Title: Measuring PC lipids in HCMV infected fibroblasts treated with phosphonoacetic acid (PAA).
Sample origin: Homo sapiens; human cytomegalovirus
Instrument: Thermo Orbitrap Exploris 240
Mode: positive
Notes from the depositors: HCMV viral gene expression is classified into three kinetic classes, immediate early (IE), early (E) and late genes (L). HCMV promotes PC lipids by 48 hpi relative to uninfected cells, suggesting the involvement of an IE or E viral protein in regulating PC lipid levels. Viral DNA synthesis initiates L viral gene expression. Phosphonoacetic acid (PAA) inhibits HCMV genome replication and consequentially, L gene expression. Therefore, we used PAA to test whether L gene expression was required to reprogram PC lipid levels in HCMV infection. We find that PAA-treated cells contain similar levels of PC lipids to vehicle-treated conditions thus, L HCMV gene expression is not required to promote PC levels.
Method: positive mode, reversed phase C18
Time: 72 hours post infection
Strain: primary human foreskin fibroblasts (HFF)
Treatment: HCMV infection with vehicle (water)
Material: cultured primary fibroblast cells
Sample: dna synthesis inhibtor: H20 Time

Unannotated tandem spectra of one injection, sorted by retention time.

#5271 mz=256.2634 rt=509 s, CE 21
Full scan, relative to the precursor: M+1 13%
(256.2632 100)|(194.0093 4)

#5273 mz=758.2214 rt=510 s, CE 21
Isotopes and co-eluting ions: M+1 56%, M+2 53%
(758.2217 100)|(503.1075 11)|(429.0886 12)|(415.0368 13)|(395.3515 2)|(367.3199 3)|(359.0286 15)|(355.0700 13)|(341.0183 7)|(299.0618 31)|(285.0098 2)|(281.0511 16)|(239.0950 6)|(225.0431 6)|(221.0845 6)|(184.0733 38)|(167.0554 3)|(149.0449 8)

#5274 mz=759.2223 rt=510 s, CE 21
(759.2221 100)|(504.1071 9)|(430.0894 8)|(429.0901 6)|(416.0370 6)|(415.0356 6)|(367.3199 5)|(360.0291 5)|(359.0281 7)|(356.0714 6)|(355.0701 6)|(300.0626 10)|(299.0617 23)|(282.0511 5)|(281.0510 8)|(221.0841 5)|(184.0733 68)|(149.0449 6)

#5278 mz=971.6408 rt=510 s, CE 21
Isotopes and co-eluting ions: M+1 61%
(971.6424 88)|(836.6768 11)|(835.6664 100)|(777.5970 7)|(776.5925 68)|(653.6065 5)|(652.5995 55)|(146.9819 4)

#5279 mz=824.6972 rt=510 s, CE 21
(806.6873 14)|(765.6019 6)|(683.5958 18)|(644.6335 7)|(641.6022 5)|(397.3689 4)|(264.2685 11)|(184.0733 100)

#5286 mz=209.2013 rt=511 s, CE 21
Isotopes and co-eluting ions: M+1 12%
(209.2011 100)|(167.0338 1)|(149.0234 5)

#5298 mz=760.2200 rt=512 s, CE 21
(760.2211 15)|(184.0733 100)

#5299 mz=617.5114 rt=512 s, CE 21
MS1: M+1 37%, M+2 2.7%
(617.5109 100)|(339.2885 1)

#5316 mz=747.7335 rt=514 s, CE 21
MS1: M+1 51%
(646.6130 13)|(628.6019 31)|(606.5533 6)|(262.2530 18)|(185.0769 8)|(184.0733 100)|(102.1277 32)

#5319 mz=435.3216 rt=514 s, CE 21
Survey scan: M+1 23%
(435.3251 100)|(137.9934 22)|(74.0349 21)|(67.9422 22)|(65.9334 19)|(59.0056 21)

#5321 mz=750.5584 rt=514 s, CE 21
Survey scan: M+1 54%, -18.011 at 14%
(750.5582 58)|(88.1120 100)

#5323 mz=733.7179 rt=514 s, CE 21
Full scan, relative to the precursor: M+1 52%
(733.7144 5)|(646.6107 10)|(628.6025 22)|(593.5814 6)|(262.2531 13)|(185.0770 13)|(184.0733 100)|(88.1120 94)

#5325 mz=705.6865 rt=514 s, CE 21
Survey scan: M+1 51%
(646.6127 16)|(628.6005 47)|(625.0082 9)|(339.3199 9)|(262.2525 16)|(260.1332 8)|(215.9406 9)|(184.0732 100)|(161.9854 9)|(118.0982 9)

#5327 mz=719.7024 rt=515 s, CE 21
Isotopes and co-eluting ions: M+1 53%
(646.6126 28)|(628.6026 63)|(610.5928 7)|(605.5486 23)|(604.5390 12)|(578.5197 8)|(269.7104 6)|(262.2530 40)|(230.7452 7)|(187.1366 6)|(185.0765 8)|(184.0734 100)|(147.8218 7)|(140.8864 7)|(131.9840 6)|(114.9353 7)|(109.0167 6)|(89.0966 6)

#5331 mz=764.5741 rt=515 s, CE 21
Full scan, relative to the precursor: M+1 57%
(764.5737 43)|(102.1276 100)

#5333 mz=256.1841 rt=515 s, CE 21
(256.1840 100)|(194.0092 5)|(125.1075 1)

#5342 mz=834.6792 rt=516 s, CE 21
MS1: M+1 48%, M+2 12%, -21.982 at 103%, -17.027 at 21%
(834.6783 100)

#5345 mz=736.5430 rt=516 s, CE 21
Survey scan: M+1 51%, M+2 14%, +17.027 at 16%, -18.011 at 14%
(736.5413 100)|(663.4534 13)|(607.3922 10)|(551.5010 2)|(551.3289 9)|(500.4252 2)|(495.2651 4)|(367.7113 1)|(321.2148 1)|(184.0730 4)|(167.8422 2)|(140.8393 1)|(100.1060 2)|(98.9683 1)|(88.1123 2)

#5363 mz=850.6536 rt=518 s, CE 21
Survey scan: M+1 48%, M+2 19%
(850.6533 100)|(791.6131 1)|(709.6118 1)|(667.6210 1)|(184.0733 6)

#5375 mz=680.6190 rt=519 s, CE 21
(680.6203 8)|(593.5985 14)|(88.1120 100)

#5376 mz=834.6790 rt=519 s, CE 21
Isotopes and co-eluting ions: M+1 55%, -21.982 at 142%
(820.6978 41)|(778.6058 100)|(778.5211 8)|(658.6479 26)|(654.6125 99)|(653.6083 9)|(653.5466 10)|(652.5382 9)|(646.8312 5)|(640.6379 8)|(264.2683 55)|(249.1529 5)|(207.9987 6)|(184.0732 45)|(174.1494 5)|(156.1391 5)|(146.9817 16)|(141.9732 5)

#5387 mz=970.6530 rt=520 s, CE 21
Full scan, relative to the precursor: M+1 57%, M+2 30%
(970.6449 14)|(835.6776 12)|(834.6791 100)

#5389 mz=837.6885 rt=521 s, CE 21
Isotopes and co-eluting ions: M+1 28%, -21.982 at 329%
(821.7064 5)|(820.7020 84)|(779.6192 6)|(676.6599 11)|(658.6492 46)|(640.6385 16)|(282.2791 10)|(264.2685 100)|(252.2686 7)|(184.0733 10)

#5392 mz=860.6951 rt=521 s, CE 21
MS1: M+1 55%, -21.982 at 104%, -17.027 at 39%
(860.6944 100)

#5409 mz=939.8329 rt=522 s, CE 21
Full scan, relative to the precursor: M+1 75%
(939.8360 13)|(853.5710 19)|(838.7117 91)|(820.7036 96)|(804.5861 26)|(803.5764 23)|(701.3519 10)|(658.6504 57)|(642.6592 11)|(640.6389 27)|(530.1421 11)|(460.7480 10)|(371.2711 9)|(353.0128 9)|(341.8304 10)|(282.2768 10)|(264.2686 100)|(102.1278 36)

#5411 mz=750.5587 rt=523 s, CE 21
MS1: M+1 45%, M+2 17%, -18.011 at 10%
(750.5583 54)|(88.1120 100)

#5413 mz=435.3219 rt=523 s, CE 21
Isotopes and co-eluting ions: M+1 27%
(435.3266 100)|(317.6598 21)|(254.2378 22)|(213.9253 23)|(207.0329 23)|(206.0654 25)|(99.1192 22)|(64.0120 20)

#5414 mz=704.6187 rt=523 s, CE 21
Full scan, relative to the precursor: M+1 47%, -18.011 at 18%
(694.8939 7)|(446.7718 6)|(185.0781 7)|(184.0734 100)

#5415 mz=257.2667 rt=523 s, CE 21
(257.2669 100)|(244.9625 1)|(235.1038 1)|(196.0051 1)|(195.0124 2)|(155.8366 1)|(140.8506 1)|(98.0572 1)|(62.0346 1)

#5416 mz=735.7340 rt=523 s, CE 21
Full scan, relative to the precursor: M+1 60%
(703.6216 12)|(663.4514 50)|(663.3923 12)|(634.6112 16)|(616.6013 26)|(607.3902 52)|(605.6071 10)|(551.3290 31)|(495.2665 23)|(478.2001 11)|(466.1938 10)|(185.0773 23)|(184.0733 100)|(102.1279 35)

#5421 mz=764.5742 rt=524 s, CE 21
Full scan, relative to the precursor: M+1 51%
(764.5736 44)|(102.1276 100)

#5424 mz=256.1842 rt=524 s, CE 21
(256.1841 100)|(203.0849 1)|(194.0093 7)|(125.1074 1)

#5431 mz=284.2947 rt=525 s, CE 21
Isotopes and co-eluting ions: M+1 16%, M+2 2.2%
(284.2947 100)|(284.0555 1)

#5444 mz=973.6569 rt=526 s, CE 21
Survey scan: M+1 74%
(973.6567 87)|(838.6870 11)|(837.6821 100)|(779.6130 7)|(778.6082 77)|(655.6172 5)|(654.6152 48)

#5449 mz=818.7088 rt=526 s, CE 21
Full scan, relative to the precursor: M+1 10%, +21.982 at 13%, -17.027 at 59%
(818.7166 73)|(633.5801 10)|(186.0776 16)|(185.0769 30)|(184.0733 100)|(156.1748 4)

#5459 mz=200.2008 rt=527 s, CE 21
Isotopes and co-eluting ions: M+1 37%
(200.2009 100)|(140.1433 33)|(74.0965 1)

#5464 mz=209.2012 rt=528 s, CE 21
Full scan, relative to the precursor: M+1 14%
(209.2011 100)|(167.0340 1)|(149.0233 4)

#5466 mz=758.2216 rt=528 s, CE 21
(758.2215 100)|(503.1060 12)|(429.0896 15)|(415.0367 13)|(367.3221 4)|(359.0281 15)|(355.0697 18)|(341.0187 6)|(299.0616 31)|(281.0507 15)|(239.0947 6)|(225.0431 7)|(221.0844 10)|(184.0732 85)|(149.0449 9)

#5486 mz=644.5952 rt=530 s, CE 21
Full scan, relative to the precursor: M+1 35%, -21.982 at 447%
(644.5941 100)

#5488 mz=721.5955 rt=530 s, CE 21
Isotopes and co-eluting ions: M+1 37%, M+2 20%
(721.5945 100)|(663.4528 3)|(607.3918 2)|(606.5532 1)|(551.3271 1)|(184.0732 2)

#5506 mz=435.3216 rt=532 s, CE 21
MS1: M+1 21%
(435.3252 100)|(405.4946 35)|(369.6642 46)|(176.0932 36)|(68.0024 38)

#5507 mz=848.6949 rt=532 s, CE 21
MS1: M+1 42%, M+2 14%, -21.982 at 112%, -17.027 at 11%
(848.6959 100)|(789.5763 1)|(663.6240 1)|(541.2416 1)|(186.1855 1)|(184.0734 3)

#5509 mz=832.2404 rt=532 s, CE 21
(832.2396 100)|(789.5762 2)|(690.6377 3)|(503.1075 4)|(429.0871 6)|(415.0366 9)|(359.0276 9)|(355.0698 51)|(341.0177 4)|(299.0616 18)|(295.1024 2)|(285.0094 5)|(281.0511 10)|(239.0947 10)|(225.0427 4)|(221.0844 12)|(184.0733 9)|(149.0445 7)

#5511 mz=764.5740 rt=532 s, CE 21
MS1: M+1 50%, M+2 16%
(764.5736 43)|(102.1276 100)

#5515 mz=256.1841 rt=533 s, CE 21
(256.1841 100)|(194.0093 6)

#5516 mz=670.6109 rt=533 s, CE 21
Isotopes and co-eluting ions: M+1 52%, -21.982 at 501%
(670.6099 100)|(74.0964 1)

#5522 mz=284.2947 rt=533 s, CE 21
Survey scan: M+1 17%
(284.2945 100)|(88.0758 1)

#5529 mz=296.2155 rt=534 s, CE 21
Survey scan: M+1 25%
(296.2155 100)|(207.1856 46)|(203.0852 3)|(125.1073 22)

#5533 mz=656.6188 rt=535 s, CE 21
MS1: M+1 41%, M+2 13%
(656.6188 100)|(157.5507 4)|(150.7019 4)|(135.4943 4)|(115.7347 5)|(102.1276 10)|(93.7273 4)|(93.2798 5)|(88.9941 4)|(86.1245 4)|(72.3862 5)

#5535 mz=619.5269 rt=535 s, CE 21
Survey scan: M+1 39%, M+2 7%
(619.5261 100)

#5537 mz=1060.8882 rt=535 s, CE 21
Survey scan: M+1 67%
(671.6118 6)|(670.6102 100)|(413.2666 9)

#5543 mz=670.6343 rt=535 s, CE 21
(74.0964 100)

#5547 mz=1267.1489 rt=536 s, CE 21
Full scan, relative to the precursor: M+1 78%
(671.6122 6)|(670.6105 100)

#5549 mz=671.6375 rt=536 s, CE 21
(75.0997 13)|(74.0964 100)

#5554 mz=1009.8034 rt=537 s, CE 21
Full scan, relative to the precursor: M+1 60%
(619.5267 46)|(413.2661 100)

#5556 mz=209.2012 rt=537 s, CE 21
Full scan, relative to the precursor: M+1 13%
(209.2010 100)|(167.0339 1)|(149.0232 5)

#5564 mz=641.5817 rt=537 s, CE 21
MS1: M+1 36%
(641.5877 52)|(606.5546 100)|(342.3077 38)|(340.2926 34)|(339.2897 29)|(313.2735 18)|(203.0853 76)|(162.1228 17)

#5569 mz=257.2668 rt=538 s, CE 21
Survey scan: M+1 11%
(257.2669 100)|(210.2615 1)|(196.0058 1)|(195.0119 2)|(116.0082 1)|(80.0952 1)|(59.9473 1)|(54.9348 1)

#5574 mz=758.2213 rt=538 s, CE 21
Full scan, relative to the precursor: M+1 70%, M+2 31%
(758.2217 100)|(503.1078 14)|(474.0648 3)|(429.0874 15)|(415.0367 13)|(375.1980 3)|(359.0286 17)|(355.0697 9)|(341.0191 6)|(299.0616 29)|(281.0513 17)|(239.0949 5)|(225.0429 6)|(221.0845 6)|(184.0733 70)|(149.0446 12)|(110.9245 3)

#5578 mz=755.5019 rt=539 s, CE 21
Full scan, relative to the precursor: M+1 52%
(670.6127 32)|(619.5267 100)|(425.5075 7)|(382.1736 7)|(294.0020 6)|(184.9261 6)|(158.9637 7)|(119.8522 7)|(99.9061 7)|(88.1121 8)

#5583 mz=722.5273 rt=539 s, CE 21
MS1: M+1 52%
(722.5273 100)|(663.4532 37)|(649.6310 2)|(631.6191 4)|(607.3907 31)|(551.3281 23)|(495.2660 10)|(280.2620 2)|(263.2576 2)|(262.2534 3)|(203.0863 6)|(184.0725 2)

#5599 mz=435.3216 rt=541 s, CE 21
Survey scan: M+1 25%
(435.3256 100)|(392.0374 23)|(342.3653 23)|(217.2019 25)|(194.1453 23)|(111.9922 23)|(84.0347 23)|(82.9034 21)

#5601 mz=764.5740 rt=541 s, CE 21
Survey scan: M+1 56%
(764.5738 36)|(102.1276 100)

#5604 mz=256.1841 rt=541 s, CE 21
(256.1841 100)|(194.0093 6)|(125.1073 1)|(88.0757 1)

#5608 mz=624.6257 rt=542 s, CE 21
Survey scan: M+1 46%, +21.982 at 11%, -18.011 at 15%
(624.6290 100)|(606.6174 79)|(565.5667 10)|(513.2563 4)|(340.3568 6)|(302.3059 4)|(284.2952 13)|(266.2839 4)|(221.0841 4)|(88.1120 22)

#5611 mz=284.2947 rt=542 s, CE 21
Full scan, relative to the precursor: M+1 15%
(284.2946 100)|(284.0558 1)

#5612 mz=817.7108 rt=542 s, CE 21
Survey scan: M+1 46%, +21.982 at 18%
(817.7144 70)|(185.0766 11)|(184.0732 100)

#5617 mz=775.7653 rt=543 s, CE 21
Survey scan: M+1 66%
(687.7405 7)|(674.6447 15)|(656.6325 25)|(410.8572 6)|(381.3072 6)|(292.2000 6)|(208.9162 5)|(185.0768 10)|(184.0734 100)|(143.0180 5)|(140.0258 6)|(135.1674 6)|(133.9844 6)|(102.1278 47)

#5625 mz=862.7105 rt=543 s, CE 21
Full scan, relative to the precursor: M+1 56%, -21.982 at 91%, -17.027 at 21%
(862.7101 100)|(200.2007 1)

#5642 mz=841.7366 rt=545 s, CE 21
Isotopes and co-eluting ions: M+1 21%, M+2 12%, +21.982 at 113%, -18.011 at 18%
(823.7211 67)|(679.6777 7)|(661.6682 31)|(660.6666 5)|(643.6573 11)|(282.2792 5)|(265.2720 27)|(264.2685 49)|(252.2690 6)|(184.0732 100)

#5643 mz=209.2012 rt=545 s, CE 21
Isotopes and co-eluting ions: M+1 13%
(209.2010 100)|(167.0337 1)|(149.0233 5)

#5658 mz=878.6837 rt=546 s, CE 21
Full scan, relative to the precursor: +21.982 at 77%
(878.6904 100)|(737.6393 5)|(198.1858 4)|(184.0733 60)

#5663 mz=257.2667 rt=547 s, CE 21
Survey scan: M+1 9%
(257.2668 100)|(214.9188 1)|(196.0043 1)|(195.0127 2)|(130.0056 1)|(59.9563 1)

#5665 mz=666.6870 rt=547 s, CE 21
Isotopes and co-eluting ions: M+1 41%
(666.6910 17)|(631.5655 47)|(610.4037 6)|(593.5975 5)|(565.5657 21)|(554.3381 6)|(553.3320 4)|(367.3208 12)|(365.3052 34)|(341.3050 27)|(339.2896 11)|(311.2951 5)|(282.2784 4)|(203.0861 16)|(102.1277 100)
